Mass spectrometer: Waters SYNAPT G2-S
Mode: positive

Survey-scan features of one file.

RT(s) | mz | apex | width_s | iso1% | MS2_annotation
629 | 650.904 | 3.5e3 | 26 | - |
629 | 672.753 | 3.5e3 | 24 | - |
629 | 713.780 | 3.4e3 | 21 | - |
629 | 775.307 | 3.2e3 | 55 | - |
629 | 726.654 | 3.0e3 | 26 | - |
629 | 718.951 | 2.9e3 | 51 | - |
632 | 729.467 | 7.7e3 | 41 | - |
632 | 735.466 | 6.8e3 | 33 | 49 |
632 | 736.471 | 5.2e3 | 55 | - |
632 | 733.468 | 5.1e3 | 54 | - |
632 | 734.280 | 4.7e3 | 21 | - |
632 | 648.401 | 4.3e3 | 21 | - |
632 | 747.266 | 4.3e3 | 29 | - |
632 | 756.071 | 4.1e3 | 34 | - |
632 | 717.441 | 3.7e3 | 24 | - |
632 | 756.488 | 3.6e3 | 53 | - |
632 | 720.792 | 3.2e3 | 29 | - |
632 | 682.590 | 3.2e3 | 21 | - |
632 | 704.943 | 2.8e3 | 29 | - |
637 | 682.425 | 5.5e3 | 50 | 62 |
637 | 704.268 | 5.3e3 | 41 | - |
637 | 698.446 | 4.7e3 | 21 | - |
637 | 719.462 | 4.6e3 | 79 | - |
637 | 751.472 | 4.5e3 | 46 | - |
637 | 747.069 | 4.4e3 | 17 | - |
637 | 724.272 | 4.2e3 | 34 | - |
637 | 755.677 | 4.1e3 | 29 | - |
637 | 787.507 | 4.1e3 | 55 | - |
637 | 733.278 | 4.0e3 | 29 | - |
637 | 767.877 | 3.8e3 | 26 | - |
637 | 780.503 | 3.7e3 | 26 | - |
637 | 724.474 | 3.7e3 | 29 | - |
637 | 678.437 | 3.5e3 | 34 | - |
637 | 848.532 | 3.3e3 | 54 | - |
637 | 785.999 | 3.3e3 | 21 | - |
637 | 724.113 | 2.9e3 | 41 | - |
641 | 758.567 | 1.4e4 | 29 | 48 |
641 | 780.548 | 1.0e4 | 25 | 52 |
641 | 763.487 | 6.1e3 | 58 | - |
641 | 796.523 | 4.9e3 | 41 | - |
641 | 690.438 | 4.7e3 | 37 | - |
641 | 650.404 | 4.2e3 | 45 | - |
641 | 785.098 | 3.9e3 | 21 | - |
641 | 707.854 | 3.6e3 | 21 | - |
641 | 709.045 | 3.5e3 | 17 | - |
641 | 718.465 | 3.4e3 | 41 | - |
641 | 716.775 | 3.4e3 | 21 | - |
641 | 699.602 | 3.3e3 | 29 | - |
641 | 708.251 | 3.0e3 | 16 | - |
641 | 752.974 | 2.8e3 | 21 | - |
641 | 752.488 | 2.4e3 | 24 | - |
645 | 805.511 | 4.5e3 | 49 | - |
645 | 759.488 | 4.4e3 | 70 | - |
645 | 825.521 | 3.6e3 | 29 | - |
645 | 677.588 | 3.4e3 | 25 | - |
645 | 776.290 | 3.3e3 | 25 | - |
645 | 712.041 | 3.2e3 | 21 | - |
645 | 747.484 | 3.2e3 | 45 | - |
645 | 733.963 | 2.9e3 | 29 | - |
645 | 738.477 | 2.9e3 | 49 | - |
645 | 733.452 | 2.7e3 | 70 | - |
645 | 751.489 | 2.7e3 | 21 | - |
645 | 706.277 | 2.5e3 | 46 | - |
649 | 744.460 | 4.0e3 | 29 | - |
649 | 694.429 | 3.9e3 | 24 | - |
649 | 741.259 | 3.0e3 | 21 | - |
649 | 785.505 | 3.0e3 | 21 | - |
649 | 698.778 | 3.0e3 | 33 | - |
649 | 766.296 | 2.9e3 | 21 | - |
649 | 700.041 | 2.9e3 | 24 | - |
649 | 789.493 | 2.8e3 | 42 | - |
649 | 749.872 | 2.4e3 | 25 | - |
653 | 703.448 | 5.5e3 | 58 | - |
653 | 748.479 | 3.7e3 | 41 | - |
653 | 730.959 | 3.3e3 | 41 | - |
653 | 810.516 | 3.3e3 | 53 | - |
653 | 691.932 | 3.0e3 | 41 | - |
653 | 745.484 | 2.8e3 | 29 | - |
653 | 770.684 | 2.8e3 | 21 | - |
653 | 754.484 | 2.6e3 | 58 | - |
658 | 728.468 | 5.4e3 | 24 | - |
658 | 743.473 | 4.7e3 | 46 | - |
658 | 725.453 | 4.3e3 | 17 | - |
658 | 663.077 | 3.2e3 | 24 | - |
658 | 701.773 | 2.9e3 | 46 | - |
658 | 814.510 | 2.4e3 | 37 | - |
658 | 711.607 | 2.4e3 | 20 | - |
661 | 757.472 | 3.6e3 | 37 | - |
661 | 710.458 | 3.2e3 | 37 | - |
661 | 840.529 | 3.0e3 | 46 | - |
661 | 638.397 | 2.6e3 | 37 | - |
666 | 728.453 | 3.9e3 | 49 | 66 |
666 | 758.471 | 3.5e3 | 46 | - |
666 | 697.449 | 3.0e3 | 29 | - |
666 | 761.674 | 2.8e3 | 46 | - |
666 | 744.267 | 2.8e3 | 20 | - |
666 | 798.510 | 2.8e3 | 62 | - |
666 | 773.285 | 2.7e3 | 46 | - |
666 | 704.104 | 2.6e3 | 20 | - |
666 | 731.282 | 2.6e3 | 20 | - |
666 | 667.427 | 2.6e3 | 44 | - |
666 | 678.432 | 2.5e3 | 20 | - |
666 | 694.594 | 2.5e3 | 54 | - |
666 | 849.544 | 2.4e3 | 37 | - |
670 | 696.438 | 3.0e3 | 41 | - |
670 | 783.502 | 3.0e3 | 24 | - |
673 | 725.470 | 3.3e3 | 29 | - |
673 | 724.465 | 2.8e3 | 37 | - |
673 | 788.513 | 2.7e3 | 53 | - |
673 | 815.518 | 2.7e3 | 34 | - |
673 | 655.406 | 2.6e3 | 32 | - |
678 | 714.449 | 3.7e3 | 25 | - |
678 | 780.507 | 3.3e3 | 37 | - |
678 | 773.496 | 3.0e3 | 53 | 56 |
678 | 681.429 | 2.7e3 | 34 | - |
678 | 672.585 | 2.7e3 | 16 | - |
682 | 751.483 | 2.9e3 | 44 | - |
687 | 676.432 | 2.5e3 | 45 | - |
695 | 728.466 | 4.2e3 | 12 | - |
695 | 738.472 | 2.5e3 | 29 | - |
695 | 792.514 | 2.4e3 | 58 | 57 |
699 | 829.524 | 7.2e3 | 29 | 54 |
699 | 685.433 | 6.7e3 | 25 | 64 |
715 | 715.461 | 2.4e3 | 41 | - |
781 | 808.571 | 2.5e3 | 17 | - |
793 | 124.087 | 1.2e4 | 74 | - |
796 | 103.956 | 2.0e4 | 17 | - |
796 | 144.982 | 1.1e4 | 17 | - |
796 | 105.954 | 8.4e3 | 22 | - |
796 | 146.981 | 4.9e3 | 22 | - |
796 | 229.141 | 3.4e3 | 164 | - |
796 | 217.105 | 3.2e3 | 149 | - |
805 | 828.549 | 1.1e5 | 17 | 47 | C46H80NO8P [M+Na]+
805 | 806.567 | 7.7e4 | 17 | 46 | C46H81NO8P+
805 | 844.523 | 5.3e4 | 14 | - |
805 | 782.565 | 1.7e4 | 21 | - |
805 | 780.549 | 8.0e3 | 26 | - |
805 | 802.529 | 7.5e3 | 21 | - |
805 | 820.516 | 7.4e3 | 21 | - |
805 | 832.581 | 7.1e3 | 21 | - |
805 | 757.559 | 6.1e3 | 34 | 63 |
805 | 767.477 | 6.0e3 | 22 | - |
805 | 771.479 | 5.4e3 | 21 | - |
805 | 756.546 | 5.4e3 | 24 | - |
805 | 194.118 | 4.0e3 | 21 | - |
805 | 106.951 | 3.8e3 | 17 | - |
814 | 108.962 | 4.6e3 | 20 | - |
814 | 246.863 | 3.8e3 | 12 | - |
814 | 109.969 | 2.8e3 | 20 | - |
817 | 113.964 | 6.5e4 | 35 | 5 |
817 | 141.959 | 1.3e4 | 28 | - |
817 | 111.969 | 3.3e3 | 35 | - |
822 | 241.884 | 9.7e3 | 17 | 15 |
822 | 213.889 | 6.9e3 | 17 | - |
822 | 184.885 | 3.9e3 | 20 | - |
822 | 156.890 | 3.1e3 | 20 | - |
825 | 131.930 | 5.1e3 | 20 | - |
825 | 133.928 | 2.5e3 | 20 | - |
838 | 137.988 | 2.5e4 | 56 | 8 |
842 | 262.857 | 2.8e3 | 45 | - |
